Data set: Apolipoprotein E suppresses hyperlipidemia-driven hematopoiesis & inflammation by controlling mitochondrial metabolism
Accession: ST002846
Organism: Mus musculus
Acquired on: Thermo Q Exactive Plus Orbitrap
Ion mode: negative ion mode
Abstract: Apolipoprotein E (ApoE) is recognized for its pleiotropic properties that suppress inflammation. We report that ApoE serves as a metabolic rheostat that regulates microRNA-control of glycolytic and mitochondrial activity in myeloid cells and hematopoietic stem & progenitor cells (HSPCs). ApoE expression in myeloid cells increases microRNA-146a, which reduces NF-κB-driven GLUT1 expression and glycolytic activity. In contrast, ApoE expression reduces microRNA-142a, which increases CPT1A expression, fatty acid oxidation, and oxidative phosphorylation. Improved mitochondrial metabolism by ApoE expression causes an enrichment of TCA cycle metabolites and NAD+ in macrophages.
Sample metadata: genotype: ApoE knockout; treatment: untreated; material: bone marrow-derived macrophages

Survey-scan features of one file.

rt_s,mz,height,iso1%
324,167.108,4.3e4,-
324,181.054,4.0e4,-
324,323.148,3.8e4,-
324,363.149,3.4e4,-
326,201.113,5.2e5,-
326,178.815,5.1e5,-
326,222.765,3.6e5,-
326,176.817,3.2e5,-
326,224.763,2.6e5,-
326,254.882,2.2e5,-
326,178.844,2.1e5,-
326,213.784,1.9e5,-
326,220.767,1.4e5,-
326,259.731,1.2e5,-
326,215.782,1.2e5,-
326,582.379,8.3e4,-
326,226.761,6.8e4,-
326,269.106,6.4e4,-
326,173.126,6.3e4,-
326,261.729,6.0e4,-
326,217.779,5.8e4,-
326,182.811,5.4e4,-
326,178.059,5.0e4,-
326,311.698,4.6e4,-
326,219.066,4.1e4,-
326,312.729,3.5e4,-
327,165.895,1.6e5,-
327,163.897,1.4e5,-
327,257.734,1.3e5,-
327,267.748,1.1e5,-
327,135.921,4.6e4,-
327,332.860,3.8e4,-
329,211.786,1.1e5,-
329,239.090,8.1e4,-
329,264.742,7.2e4,-
329,303.681,5.5e4,-
329,114.921,5.2e4,-
331,231.124,3.5e5,16
331,160.922,5.0e4,-
331,169.098,4.9e4,-
331,182.825,4.1e4,-
332,554.348,1.6e5,-
332,145.044,1.0e5,-
332,138.876,9.7e4,-
332,176.905,9.4e4,-
332,121.025,7.8e4,-
334,245.176,2.0e5,-
334,151.040,1.4e5,-
334,228.161,1.1e5,-
334,174.907,9.5e4,-
334,234.920,5.6e4,-
334,162.920,4.5e4,-
334,480.310,4.2e4,-
336,136.878,1.0e5,-
336,227.054,5.2e4,-
336,148.062,3.4e4,-
337,163.040,1.5e5,-
337,218.952,1.2e5,-
337,158.911,1.1e5,-
337,225.113,8.9e4,-
337,500.279,8.2e4,-
337,217.018,5.0e4,-
337,152.852,3.5e4,-
339,121.034,8.0e4,-
339,194.091,7.6e4,-
339,181.035,4.1e4,-
339,195.103,3.5e4,-
341,177.056,4.4e5,-
343,133.066,4.8e5,9
343,252.884,2.0e5,-
343,203.033,1.9e5,-
343,286.978,1.4e5,-
343,284.980,1.3e5,-
343,216.954,1.2e5,-
343,121.026,9.2e4,-
343,140.072,7.0e4,-
343,327.091,6.8e4,-
343,363.068,6.0e4,-
343,77.040,5.4e4,-
343,236.918,5.0e4,-
343,364.956,5.0e4,-
343,288.909,4.2e4,-
343,139.051,3.8e4,-
344,322.955,3.8e5,-
344,209.046,3.3e5,-
344,255.122,1.7e5,-
344,324.952,1.1e5,-
344,307.112,1.0e5,-
344,263.044,1.0e5,-
344,308.992,9.6e4,-
344,306.994,9.3e4,-
344,237.077,7.3e4,-
344,80.915,5.0e4,-
344,180.016,4.5e4,-
344,110.025,3.5e4,-
344,91.055,3.3e4,-
346,231.160,4.1e5,-
346,145.098,5.6e4,-
346,301.202,4.6e4,-
346,78.917,4.1e4,-
346,242.117,3.6e4,-
348,101.061,9.2e5,-
348,167.852,3.6e5,-
348,171.848,1.7e5,-
348,139.077,6.1e4,-
349,169.850,5.1e5,-
349,114.936,4.8e5,-
349,179.072,1.6e5,-
349,165.078,1.1e5,-
349,266.161,9.4e4,-
349,213.826,8.8e4,-
349,173.126,7.6e4,-
349,253.072,6.9e4,-
349,145.058,5.3e4,-
349,277.166,5.1e4,-
349,314.991,4.8e4,-
351,125.097,1.2e5,-
351,214.145,6.0e4,-
351,295.122,4.4e4,-
351,362.958,3.9e4,-
353,171.030,1.0e5,-
353,128.072,7.9e4,-
353,351.148,5.6e4,-
355,169.087,8.8e5,11
355,320.957,3.3e5,-
355,123.012,7.4e4,-
355,211.827,7.2e4,-
355,232.164,5.9e4,-
356,125.061,2.4e5,-
356,165.056,1.9e5,-
356,271.095,1.3e5,-
356,140.987,7.3e4,-
356,155.083,5.9e4,-
356,181.087,5.2e4,-
356,137.001,5.2e4,-
356,120.020,4.8e4,-
356,444.053,4.7e4,-
356,323.044,4.3e4,-
358,291.145,1.1e6,15
358,217.145,3.7e5,-
358,229.072,1.5e5,-
358,296.929,1.3e5,-
358,294.931,1.1e5,-
358,180.038,1.0e5,-
358,320.984,8.3e4,-
358,174.085,8.2e4,-
358,215.825,7.2e4,-
358,318.986,6.5e4,-
358,123.045,6.5e4,-
358,220.127,5.2e4,-
358,253.039,4.8e4,-
358,127.997,4.3e4,-
358,321.046,3.9e4,-
360,114.936,5.2e5,-
360,179.035,3.6e5,-
360,357.156,3.2e5,21
360,243.124,2.3e5,-
360,233.140,1.7e5,-
360,183.139,1.1e5,-
360,247.155,7.2e4,-
360,215.056,6.8e4,-
360,225.075,5.6e4,-
360,301.130,5.3e4,-
360,247.074,5.1e4,-
360,299.150,4.3e4,-
361,229.108,2.3e5,-
361,206.112,6.6e4,-
361,261.171,5.4e4,-
361,143.992,4.9e4,-
361,253.217,4.8e4,-
361,328.141,4.7e4,-
363,217.108,7.5e5,12
363,203.129,7.1e5,12
363,173.082,6.9e5,-
363,193.087,6.9e5,-
363,217.072,6.4e5,9
363,126.056,5.7e5,-
363,201.077,5.4e5,-
363,163.018,4.7e5,-
363,219.124,4.5e5,-
363,231.088,4.3e5,-
363,203.056,4.0e5,-
363,191.093,3.7e5,-
363,192.067,3.6e5,13
363,219.088,2.4e5,-
363,112.986,2.1e5,-
363,261.134,2.1e5,-
363,259.119,2.1e5,-
363,185.046,2.0e5,-
363,247.119,2.0e5,-
363,213.077,1.9e5,-
363,245.103,1.8e5,-
363,141.092,1.6e5,-
363,152.987,1.4e5,-
363,341.161,1.3e5,-
363,217.049,1.3e5,-
363,289.129,1.2e5,-
363,225.090,1.1e5,-
363,271.041,1.1e5,-
363,202.109,1.0e5,-
363,259.155,9.8e4,-
363,221.067,9.3e4,-
363,267.137,8.7e4,-
363,371.105,8.5e4,-
363,314.083,7.9e4,-
363,277.129,7.6e4,-
363,261.098,7.2e4,-
363,119.039,7.1e4,-
363,202.117,6.7e4,-
363,317.161,5.8e4,-
363,354.985,5.8e4,-
363,303.067,5.7e4,-
363,171.832,5.6e4,-
363,289.166,4.9e4,-
363,103.004,4.9e4,-
363,346.118,4.6e4,-
363,125.025,4.1e4,-
363,304.052,3.9e4,-
363,97.041,3.9e4,-
365,173.046,6.5e5,8
365,275.036,3.4e5,-
365,252.979,2.4e5,-
365,113.061,2.3e5,-
365,300.068,1.9e5,-
365,184.098,1.5e5,-
365,247.082,1.2e5,-
365,277.096,1.2e5,-
365,342.078,1.1e5,-
365,196.995,1.0e5,-
365,275.150,8.5e4,-
365,273.098,7.1e4,-
365,202.072,5.6e4,-
365,201.041,5.4e4,-
365,138.056,5.4e4,-
365,127.004,5.2e4,-
365,139.113,4.8e4,-
365,303.218,4.7e4,-
365,328.063,4.7e4,-
365,181.035,4.6e4,-
365,125.036,4.6e4,-
365,219.046,4.4e4,-
367,141.056,1.5e5,-
367,199.062,1.4e5,-
367,297.101,7.8e4,-
367,214.072,4.0e4,-
368,250.982,6.2e5,-
368,398.105,1.8e5,-
368,158.912,1.8e5,-
368,136.007,1.6e5,-
368,169.012,1.4e5,-
368,263.150,9.4e4,-
368,263.114,8.0e4,-
368,60.020,7.2e4,-
368,273.171,6.3e4,-
368,400.102,6.1e4,-
368,343.140,4.8e4,-
368,216.096,4.5e4,-
368,281.070,3.9e4,-
370,125.900,7.0e5,-
370,359.172,2.9e5,-
370,87.045,2.6e5,-
370,183.066,2.4e5,-
370,297.171,2.0e5,-
370,172.098,1.5e5,-
370,399.089,1.1e5,-
370,124.999,1.1e5,-
370,257.103,9.8e4,-
370,363.112,9.4e4,-
370,164.002,8.2e4,-
370,313.052,7.3e4,-
370,302.065,6.8e4,-
370,132.038,6.3e4,-
370,202.080,6.2e4,-
370,121.944,6.0e4,-
370,315.068,5.9e4,-
370,253.121,5.7e4,-
370,223.098,5.1e4,-
370,171.987,4.6e4,-
370,333.192,4.5e4,-
372,295.086,2.2e5,-
372,155.072,1.4e5,-
372,235.119,1.3e5,-
372,144.967,8.3e4,-
372,275.114,8.0e4,-
372,176.101,7.2e4,-
372,249.098,6.8e4,-
372,343.213,4.2e4,-
372,239.092,3.6e4,-
374,214.049,1.0e5,-
374,200.057,7.2e4,-
374,254.968,7.0e4,-
374,209.082,6.2e4,-
374,232.091,4.8e4,-
374,287.995,4.7e4,-
374,267.054,4.4e4,-
375,131.035,1.1e6,-
375,189.041,3.7e5,-
375,169.051,2.5e5,-
375,112.041,1.9e5,-
375,205.072,1.8e5,-
375,271.192,1.5e5,-
375,167.878,1.4e5,-
375,145.014,1.3e5,-
375,169.878,1.1e5,-
375,106.041,9.9e4,-
375,113.024,9.0e4,-
375,249.135,7.5e4,-
375,95.025,6.4e4,-
375,142.041,5.9e4,-
375,377.128,5.4e4,-
375,223.082,5.2e4,-
377,158.082,4.2e5,-
377,85.030,2.9e5,-
377,91.030,2.8e5,-
377,141.011,2.0e5,-
377,158.046,1.6e5,-
377,99.045,1.6e5,-
377,248.973,1.3e5,-
377,243.046,8.3e4,-
377,303.145,6.3e4,-
377,260.974,6.0e4,-
377,207.088,5.0e4,-
377,329.161,4.9e4,-
379,143.035,6.0e5,-
379,134.047,5.0e5,-
379,114.056,4.3e5,-
379,177.077,2.9e5,-
379,329.047,2.3e5,-
379,127.040,2.3e5,-
379,74.025,1.8e5,-
379,143.021,1.8e5,-
379,158.912,1.5e5,-
379,192.968,1.4e5,-
379,207.043,1.3e5,-
379,259.041,8.6e4,-
379,309.102,8.1e4,-
379,240.046,8.0e4,-
379,124.002,7.9e4,-
379,188.093,6.8e4,-
379,175.025,6.1e4,-
379,120.020,5.8e4,-
379,278.011,5.5e4,-
379,305.024,4.9e4,-
379,356.982,4.2e4,-
379,180.034,4.2e4,-
379,245.067,4.1e4,-
380,205.108,3.7e5,-
380,127.077,3.6e5,-
380,184.038,2.7e5,-
380,156.998,2.1e5,-
380,238.049,2.1e5,-
380,136.991,1.6e5,-
380,277.033,1.5e5,-
380,148.062,1.4e5,-
380,154.051,1.3e5,-
380,114.020,1.2e5,-
380,177.023,7.9e4,-
380,186.035,7.3e4,-
380,283.086,5.1e4,-
380,375.167,4.9e4,-
380,339.112,4.6e4,-
380,219.051,4.4e4,-
380,268.948,4.4e4,-
382,215.015,5.1e5,-
382,172.958,3.2e5,-
382,141.023,1.7e5,-
382,151.061,1.3e5,-
382,97.066,9.4e4,-
382,259.082,8.5e4,-
382,327.067,7.5e4,-
382,300.040,6.8e4,-
382,306.023,5.6e4,-
382,320.997,5.1e4,-
382,167.038,5.0e4,-
382,253.217,4.3e4,-
382,289.052,4.1e4,-
384,98.025,3.6e5,-
384,101.024,2.5e5,-
384,171.043,1.6e5,-
384,235.974,1.1e5,-
384,337.133,8.3e4,-
384,170.046,7.6e4,-
384,351.112,7.0e4,-
384,211.059,5.6e4,-
384,170.024,5.1e4,-
384,275.054,5.1e4,-
384,150.056,5.0e4,-
384,280.008,4.5e4,-
384,154.948,4.3e4,-
384,176.981,3.6e4,-
386,189.077,5.7e5,10
386,233.103,3.0e5,-
386,181.072,2.2e5,-
386,240.028,2.1e5,-
386,190.971,1.8e5,-
386,293.070,1.5e5,-
386,319.008,1.3e5,-
386,281.001,1.1e5,-
386,299.007,1.1e5,-
386,232.925,1.0e5,-
